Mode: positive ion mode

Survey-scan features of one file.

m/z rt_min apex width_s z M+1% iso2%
541.331 6.47 4.9e3 2 2 56 -
441.315 6.47 4.7e3 3 - - -
497.247 6.47 3.0e3 2 - - -
290.164 6.47 2.7e3 2 - - -
273.667 6.47 2.4e3 3 - - -
499.297 6.47 1.3e4 2 2 55 -
322.632 6.47 9.8e3 4 2 37 -
289.658 6.47 9.4e3 3 - - -
560.310 6.47 8.8e3 2 - - -
485.261 6.47 7.6e3 2 1 23 -
623.295 6.47 6.9e3 3 1 30 -
522.767 6.47 5.9e3 2 - - -
629.312 6.47 5.9e3 3 - - -
314.642 6.47 5.0e3 3 2 39 -
725.554 6.47 3.9e3 6 1 44 -
331.124 6.47 3.4e3 3 - - -
364.258 6.47 3.2e3 3 - - -
230.638 6.47 3.2e3 3 - - -
479.210 6.47 3.1e3 4 - - -
266.601 6.47 2.4e3 3 - - -
438.674 6.48 1.2e4 2 - - -
504.344 6.48 1.1e4 3 1 28 -
457.269 6.48 7.4e3 2 2 52 -
257.601 6.48 7.0e3 2 - - -
539.239 6.48 6.4e3 3 1 25 -
417.235 6.48 4.7e3 3 - - -
420.286 6.48 4.1e3 3 - - -
451.210 6.48 4.0e3 3 - - -
323.130 6.48 3.6e3 3 - - -
590.329 6.48 2.9e3 3 1 48 -
331.624 6.48 2.5e3 3 - - -
266.284 6.48 1.3e4 3 - - -
456.215 6.48 9.8e3 3 - - -
474.226 6.48 7.3e3 3 - - -
260.658 6.48 6.0e3 2 - - -
506.273 6.48 5.2e3 3 - - -
247.630 6.48 5.0e3 3 - - -
427.304 6.49 7.4e3 25 - - -
316.065 6.50 2.5e3 6 - - -
437.191 6.50 3.5e3 6 - - -
752.514 6.50 3.1e3 38 - - -
622.438 6.50 2.6e3 11 - - -
188.919 6.51 1.6e4 1 - - -
318.877 6.51 1.2e4 2 - - -
101.950 6.51 1.1e4 1 - - -
231.909 6.51 9.7e3 3 - - -
280.095 6.51 7.1e3 2 - - -
77.039 6.51 5.0e3 1 - - -
100.112 6.51 4.9e3 2 - - -
282.903 6.52 4.0e3 32 - - -
216.089 6.52 2.3e3 4 - - -
272.936 6.52 5.8e3 2 - - -
572.368 6.52 5.5e3 3 - - -
627.533 6.52 5.2e3 52 - - -
713.448 6.52 2.3e3 4 - - -
300.991 6.53 1.0e4 2 1 16 -
259.634 6.53 9.8e3 3 - - -
502.288 6.53 8.7e3 3 1 25 -
518.255 6.53 6.3e3 4 1 23 -
413.268 6.53 3.6e3 7 - - -
437.198 6.53 3.4e3 2 - - -
236.999 6.53 3.3e3 12 - - -
300.994 6.53 9.4e3 4 1 18 -
261.130 6.54 3.5e3 5 - - -
406.271 6.55 1.2e4 3 1 18 -
399.175 6.55 1.0e4 3 - - -
281.154 6.55 6.1e3 4 - - -
383.406 6.55 5.8e3 2 - - -
411.094 6.56 1.7e4 3 1 33 20
301.141 6.56 5.7e3 5 - - -
524.361 6.56 4.0e3 2 - - -
445.176 6.56 2.8e3 4 - - -
371.099 6.56 2.7e3 3 - - -
413.275 6.56 3.4e3 3 - - -
238.943 6.57 2.4e3 3 - - -
125.084 6.58 6.4e3 14 - - -
452.372 6.58 2.5e3 3 - - -
510.354 6.58 6.3e3 5 1 32 -
524.298 6.58 3.3e3 6 - - -
256.954 6.59 3.3e3 6 - - -
326.378 6.59 4.7e3 3 1 21 -
166.106 6.59 2.5e3 10 - - -
372.276 6.59 2.3e3 5 - - -
165.046 6.60 3.9e3 35 - - -
126.996 6.60 3.5e3 2 - - -
176.554 6.60 2.9e3 15 - - -
725.545 6.61 2.3e3 3 - - -
252.136 6.61 2.8e3 2 2 42 -
229.139 6.62 4.6e3 9 - - -
824.534 6.62 4.2e3 3 1 34 -
261.127 6.62 3.3e3 2 - - -
359.243 6.62 2.4e3 6 - - -
251.636 6.63 1.4e4 4 - - -
459.219 6.63 1.1e4 3 1 23 -
464.536 6.63 3.6e3 3 - - -
243.644 6.63 2.4e3 3 - - -
486.293 6.63 1.3e4 4 1 27 -
508.375 6.63 1.1e4 3 1 23 -
358.367 6.63 8.4e3 3 1 27 -
502.262 6.63 8.4e3 4 1 24 -
151.035 6.63 4.6e3 29 - - -
292.301 6.63 2.4e3 4 - - -
780.512 6.64 6.8e3 3 1 38 -
482.238 6.64 2.9e3 3 - - -
365.133 6.64 2.8e3 9 - - -
293.662 6.64 6.1e3 3 - - -
506.359 6.64 4.9e3 3 1 31 -
506.353 6.65 4.5e3 4 1 33 -
166.103 6.65 2.5e3 6 - - -
468.307 6.65 1.3e4 3 1 21 -
231.904 6.65 4.0e3 4 - - -
126.990 6.65 3.9e3 42 - - -
400.273 6.66 5.0e3 6 - - -
736.480 6.66 8.2e3 4 1 46 12
261.130 6.66 3.5e3 3 - - -
359.237 6.66 2.8e3 3 - - -
297.238 6.67 2.8e3 5 - - -
274.656 6.68 6.2e3 3 2 28 -
628.542 6.68 2.4e3 3 - - -
489.361 6.69 7.0e3 33 - - -
139.018 6.69 3.4e3 23 - - -
372.275 6.69 3.0e3 4 2 32 -
725.557 6.69 2.7e3 7 - - -
692.453 6.70 8.5e3 3 1 37 -
231.907 6.70 3.7e3 4 - - -
722.502 6.70 2.3e3 6 1 56 -
305.267 6.70 3.7e3 2 - - -
350.325 6.71 2.3e3 2 - - -
486.293 6.72 1.1e4 3 - - -
459.217 6.72 8.0e3 4 - - -
273.917 6.72 2.4e3 4 - - -
452.313 6.73 1.7e4 5 - - -
251.636 6.73 9.6e3 5 2 29 -
502.262 6.73 5.5e3 5 - - -
229.139 6.73 4.8e3 12 - - -
678.476 6.73 3.1e3 5 1 43 -
228.229 6.73 2.8e3 3 - - -
648.430 6.73 7.0e3 3 1 33 -
413.269 6.73 4.8e3 11 - - -
124.959 6.73 3.0e3 24 - - -
272.933 6.74 4.9e3 8 - - -
634.454 6.74 4.9e3 3 - - -
453.317 6.74 3.7e3 5 - - -
634.447 6.75 4.5e3 5 1 40 -
261.130 6.76 4.3e3 3 - - -
604.408 6.77 6.4e3 3 - - -
590.423 6.77 5.7e3 5 1 34 -
301.075 6.77 4.4e3 12 - - -
218.151 6.77 3.5e3 7 - - -
255.945 6.78 7.7e3 3 - - -
231.907 6.78 3.4e3 4 - - -
359.237 6.79 2.7e3 8 - - -
365.137 6.79 2.5e3 5 - - -
516.382 6.79 2.3e3 7 - - -
546.398 6.79 5.7e3 6 1 33 -
117.959 6.79 3.8e3 105 - - -
176.554 6.79 2.4e3 28 - - -
490.329 6.80 7.5e3 3 1 28 -
560.382 6.80 5.5e3 4 1 34 -
421.229 6.80 3.1e3 13 - - -
256.951 6.80 2.6e3 3 - - -
173.132 6.80 2.8e3 4 - - -
226.157 6.80 2.8e3 4 - - -
266.935 6.80 2.7e3 10 - - -
502.373 6.81 3.9e3 6 - - -
472.360 6.81 3.1e3 7 - - -
255.942 6.81 7.4e3 3 - - -
301.072 6.81 4.0e3 1 1 26 -
507.332 6.81 3.2e3 5 - - -
458.344 6.82 2.8e3 4 - - -
788.612 6.83 5.7e3 32 - - -
419.276 6.83 5.4e3 5 - - -
604.537 6.83 2.3e3 19 - - -
762.587 6.83 4.7e3 22 - - -
463.302 6.83 3.9e3 5 - - -
237.002 6.83 2.7e3 2 - - -
115.963 6.84 8.4e3 159 - - -
375.250 6.84 5.8e3 8 1 24 -
516.354 6.84 4.5e3 5 1 33 -
272.936 6.84 4.3e3 3 - - -
360.361 6.84 6.8e3 4 - - -
273.914 6.84 2.7e3 3 - - -
430.385 6.85 4.4e3 4 1 27 -
166.106 6.85 2.9e3 7 - - -
245.635 6.85 2.7e3 3 - - -
474.291 6.85 2.7e3 2 - - -
255.945 6.85 7.1e3 11 - - -
722.517 6.86 4.1e3 4 1 49 -
256.954 6.86 2.8e3 12 - - -
359.238 6.87 2.7e3 5 - - -
413.266 6.87 5.6e3 4 - - -
391.107 6.88 2.3e3 3 - - -
504.308 6.88 5.6e3 2 1 26 -
437.190 6.88 3.8e3 22 - - -
359.243 6.88 3.3e3 3 - - -
186.981 6.88 3.2e3 39 - - -
369.124 6.88 2.8e3 3 - - -
520.272 6.88 2.6e3 3 - - -
218.151 6.89 3.3e3 2 - - -
236.073 6.89 2.3e3 7 - - -
272.936 6.89 4.0e3 3 - - -
104.107 6.90 8.4e3 3 - - -
281.662 6.90 6.9e3 3 2 34 -
546.354 6.91 6.2e3 3 1 31 -
454.388 6.91 5.2e3 3 1 27 -
472.359 6.92 3.2e3 5 - - -
273.917 6.92 2.8e3 5 - - -
606.559 6.92 2.7e3 3 - - -
752.529 6.92 2.5e3 4 - - -
746.590 6.92 2.4e3 13 - - -
124.961 6.92 3.0e3 15 - - -
238.943 6.92 3.0e3 24 - - -
433.253 6.92 2.5e3 4 1 31 -
601.516 6.93 2.9e3 29 - - -
746.572 6.93 2.4e3 3 - - -
239.966 6.94 5.1e3 4 - - -
312.361 6.94 3.5e3 4 - - -
516.381 6.94 2.3e3 5 - - -
218.151 6.94 3.6e3 4 - - -
372.269 6.94 3.5e3 2 - - -
421.238 6.94 2.4e3 3 - - -
400.379 6.95 4.3e3 3 - - -
350.264 6.95 2.3e3 4 - - -
217.104 6.95 6.8e3 38 - - -
166.106 6.95 2.9e3 5 - - -
225.911 6.96 1.0e4 65 - - -
808.580 6.96 4.2e3 17 - - -
391.778 6.96 2.3e3 18 - - -
309.202 6.97 5.5e3 3 1 17 -
733.552 6.97 3.8e3 12 - - -
243.922 6.97 2.3e3 32 - - -
413.271 6.98 6.3e3 16 - - -
371.765 6.98 6.3e3 37 - - -
217.107 6.98 6.0e3 3 - - -
297.239 6.98 3.4e3 5 - - -
359.243 6.98 2.8e3 4 - - -
266.935 6.98 2.7e3 10 - - -
389.229 6.98 2.6e3 4 - - -
239.966 6.99 4.7e3 7 - - -
441.188 7.00 1.3e4 3 1 21 -
425.426 7.00 6.4e3 2 - - -
285.241 7.00 5.0e3 3 - - -
329.159 7.00 3.3e3 3 - - -
387.205 7.00 2.7e3 3 - - -
101.950 7.01 1.1e4 1 - - -
100.111 7.01 3.7e3 2 - - -
132.054 7.01 2.6e3 29 - - -
216.953 7.01 2.5e3 2 - - -
448.289 7.02 8.1e3 3 - - -
538.243 7.02 9.9e3 3 1 33 43
566.277 7.02 8.2e3 4 1 45 -
421.267 7.02 4.2e3 5 - - -
236.999 7.02 2.7e3 2 - - -
269.643 7.03 1.2e4 2 - - -
273.163 7.03 5.1e3 3 - - -
500.242 7.03 4.3e3 3 - - -
867.538 7.03 4.3e3 4 1 52 -
588.259 7.03 4.0e3 4 - - -
583.266 7.03 3.8e3 4 - - -
302.614 7.03 3.7e3 3 - - -
383.206 7.03 3.2e3 5 - - -
605.252 7.03 2.5e3 3 - - -
520.777 7.03 2.3e3 2 - - -
550.295 7.03 2.3e3 1 - - -
261.140 7.03 1.8e4 4 - - -
482.721 7.03 1.3e4 2 - - -
501.297 7.03 1.1e4 3 2 49 -
310.310 7.03 7.9e3 3 1 24 -
461.263 7.03 7.8e3 3 - - -
518.255 7.03 7.5e3 4 - - -
780.549 7.03 7.2e3 5 - - -
290.140 7.03 3.6e3 3 - - -
726.557 7.04 7.5e3 5 - - -
809.584 7.04 5.8e3 5 - - -
640.426 7.04 2.5e3 4 - - -
522.318 7.04 1.3e4 3 2 61 -
562.326 7.05 1.5e4 3 1 24 10
631.322 7.05 7.2e3 4 1 29 -
282.673 7.05 6.6e3 3 - - -
427.307 7.05 4.3e3 5 - - -
514.329 7.05 2.4e3 2 2 55 -
487.279 7.05 1.2e4 3 - - -
546.593 7.05 7.1e3 2 - - -
631.330 7.05 7.0e3 3 1 30 -
184.072 7.05 6.4e3 2 - - -
646.277 7.05 3.6e3 3 - - -
332.629 7.05 3.6e3 3 - - -
303.193 7.05 3.3e3 3 2 47 -
524.907 7.05 2.6e3 1 - - -
647.289 7.05 2.5e3 3 - - -
530.380 7.05 2.3e3 3 - - -
524.785 7.06 1.5e4 2 - - -
290.669 7.06 1.4e4 4 2 37 -
506.359 7.06 1.0e4 3 1 27 -
323.638 7.06 8.1e3 3 2 35 -
543.345 7.06 7.4e3 3 2 52 -
294.187 7.06 4.0e3 3 2 39 -
626.305 7.06 3.9e3 3 - - -
592.349 7.06 3.8e3 3 - - -
315.650 7.06 3.5e3 3 2 48 -
124.961 7.06 3.3e3 8 - - -
614.338 7.06 3.3e3 3 - - -
311.165 7.06 2.4e3 2 - - -
291.686 7.07 2.4e3 2 - - -
413.784 7.08 2.4e3 20 - - -
255.945 7.08 4.3e3 6 - - -
236.999 7.09 2.4e3 5 - - -
272.933 7.09 2.9e3 7 - - -
385.752 7.09 2.4e3 13 - - -
437.188 7.10 4.0e3 3 1 29 -
575.496 7.10 3.5e3 4 - - -
391.777 7.10 2.6e3 9 - - -
165.989 7.10 9.8e3 66 - - -
413.273 7.10 6.9e3 8 - - -
229.142 7.10 4.7e3 3 - - -
445.336 7.10 3.1e3 13 - - -
429.327 7.11 2.4e3 5 - - -
184.001 7.11 6.2e3 7 - - -
538.343 7.11 3.6e3 4 - - -
709.488 7.11 3.5e3 3 - - -
273.917 7.12 2.9e3 4 - - -
400.776 7.12 2.6e3 2 - - -
297.238 7.13 3.6e3 6 1 24 -
239.962 7.13 3.6e3 3 - - -
601.521 7.13 3.0e3 3 - - -
238.943 7.13 2.8e3 7 - - -
232.890 7.13 2.6e3 22 - - -
385.290 7.13 2.4e3 3 - - -
724.530 7.13 5.3e3 4 - - -
427.303 7.13 4.9e3 6 - - -
530.322 7.13 2.6e3 3 - - -
138.979 7.13 2.5e3 9 - - -
508.338 7.14 1.6e4 3 1 25 -
413.269 7.14 7.4e3 9 - - -
371.265 7.14 1.4e4 62 - - -
403.283 7.14 7.8e3 3 1 21 -
428.333 7.14 4.9e3 16 - - -
239.966 7.14 3.4e3 10 - - -
184.111 7.14 3.2e3 3 - - -
604.536 7.14 2.9e3 19 - - -
311.254 7.15 4.2e3 4 - - -
294.671 7.15 3.8e3 3 - - -
237.219 7.15 3.1e3 3 - - -
221.117 7.15 2.9e3 3 - - -
398.761 7.15 3.1e3 48 - - -
124.959 7.15 3.0e3 10 - - -
399.769 7.16 1.5e4 67 1 18 7
412.777 7.16 6.0e3 67 - - -
261.130 7.16 5.6e3 5 - - -
572.367 7.16 4.2e3 4 - - -
359.238 7.16 3.4e3 11 - - -
197.916 7.16 3.1e3 67 - - -
504.343 7.16 4.8e3 5 - - -
437.195 7.16 4.5e3 22 - - -
371.766 7.17 6.4e3 26 - - -
189.113 7.17 2.4e3 60 - - -
236.073 7.17 2.4e3 9 - - -
706.524 7.18 4.9e3 4 1 44 -
485.107 7.18 3.3e3 3 1 46 -
385.754 7.18 2.3e3 26 - - -
266.935 7.18 2.3e3 7 - - -
166.104 7.19 3.4e3 14 - - -
273.917 7.19 2.4e3 3 - - -
603.532 7.19 7.5e3 46 - - -
746.593 7.19 4.1e3 16 - - -
341.178 7.21 1.3e4 3 1 21 -
359.151 7.21 4.2e3 1 - - -
325.198 7.21 2.7e3 3 - - -
285.221 7.21 3.6e3 3 - - -
388.392 7.22 5.6e3 3 1 31 -
445.268 7.22 7.0e3 3 1 22 -
735.417 7.22 6.4e3 2 1 44 -
550.282 7.22 5.0e3 3 1 44 -
312.324 7.22 4.9e3 3 - - -
448.316 7.22 4.0e3 3 - - -
534.304 7.22 4.0e3 3 1 37 -
502.258 7.22 3.8e3 3 - - -
768.573 7.22 3.1e3 4 - - -
832.576 7.22 3.0e3 6 - - -
632.432 7.22 2.6e3 5 2 65 -
604.428 7.22 2.6e3 5 - - -
271.616 7.22 2.5e3 3 - - -
255.942 7.22 2.4e3 3 - - -
466.721 7.23 1.6e4 2 - - -
294.315 7.23 1.5e4 3 1 22 -
461.233 7.23 1.5e4 3 1 20 -
510.292 7.23 1.2e4 2 1 24 -
469.342 7.23 8.8e3 4 1 14 -
522.247 7.23 8.6e3 3 1 32 47
485.304 7.23 6.1e3 3 2 56 -
811.598 7.23 4.5e3 10 - - -
392.289 7.23 4.1e3 4 - - -
572.262 7.23 4.0e3 3 - - -
567.266 7.23 4.0e3 3 1 34 -
463.257 7.23 3.3e3 7 - - -
263.234 7.23 3.3e3 4 - - -
666.473 7.23 3.0e3 17 - - -
466.832 7.23 2.8e3 2 - - -
893.555 7.23 2.7e3 5 1 54 -
484.246 7.24 5.7e3 3 - - -
